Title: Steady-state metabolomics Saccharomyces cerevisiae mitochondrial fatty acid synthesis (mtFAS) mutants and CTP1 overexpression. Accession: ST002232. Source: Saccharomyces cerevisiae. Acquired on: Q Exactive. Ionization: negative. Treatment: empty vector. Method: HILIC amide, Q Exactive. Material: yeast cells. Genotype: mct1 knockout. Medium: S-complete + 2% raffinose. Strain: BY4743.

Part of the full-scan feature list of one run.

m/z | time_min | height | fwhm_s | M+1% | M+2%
112.040 | 12.92 | 2.5e6 | 8 | - | -
577.161 | 12.92 | 2.2e6 | 8 | - | -
694.188 | 12.92 | 1.4e6 | 3 | - | -
350.103 | 12.92 | 1.3e6 | 5 | - | -
579.178 | 12.93 | 4.0e6 | 8 | - | -
592.178 | 12.93 | 2.3e6 | 8 | - | -
191.027 | 12.93 | 1.6e6 | 2 | - | -
548.174 | 12.93 | 1.4e6 | 4 | - | -
113.025 | 12.93 | 7.6e6 | 2 | - | -
601.159 | 12.93 | 3.6e6 | 2 | - | -
621.097 | 12.93 | 2.5e6 | 9 | - | -
83.014 | 12.93 | 2.4e6 | 3 | - | -
338.048 | 12.93 | 1.7e6 | 8 | - | -
557.152 | 12.93 | 1.4e6 | 2 | - | -
612.148 | 12.94 | 9.3e6 | 7 | - | -
1010.339 | 12.94 | 5.4e6 | 8 | - | -
531.156 | 12.94 | 1.7e6 | 7 | - | -
304.061 | 12.94 | 4.4e6 | 6 | - | -
601.190 | 12.94 | 3.7e6 | 4 | - | -
568.163 | 12.94 | 1.9e6 | 8 | - | -
762.208 | 12.94 | 1.8e6 | 11 | - | -
96.973 | 12.94 | 1.5e6 | 2 | - | -
272.089 | 12.95 | 3.0e6 | 6 | - | -
254.078 | 12.95 | 1.5e6 | 4 | - | -
305.069 | 12.95 | 8.2e6 | 8 | 27 | -
119.035 | 12.97 | 2.6e6 | 7 | - | -
715.170 | 12.97 | 1.6e6 | 6 | - | -
113.025 | 12.97 | 7.6e6 | 2 | - | -
925.245 | 12.97 | 6.9e6 | 4 | 59 | -
333.083 | 12.97 | 1.7e6 | 11 | - | -
143.035 | 12.97 | 7.7e6 | 31 | - | -
71.014 | 12.97 | 3.7e6 | 1 | - | -
603.088 | 12.97 | 2.3e6 | 12 | - | -
191.027 | 12.97 | 1.9e6 | 1 | - | -
128.040 | 12.97 | 1.6e6 | 2 | - | -
340.993 | 12.98 | 3.6e6 | 6 | - | -
673.159 | 12.98 | 2.6e6 | 4 | - | -
96.960 | 12.98 | 8.2e6 | 4 | - | -
305.088 | 12.98 | 2.8e6 | 15 | - | -
571.149 | 12.98 | 1.5e6 | 11 | - | -
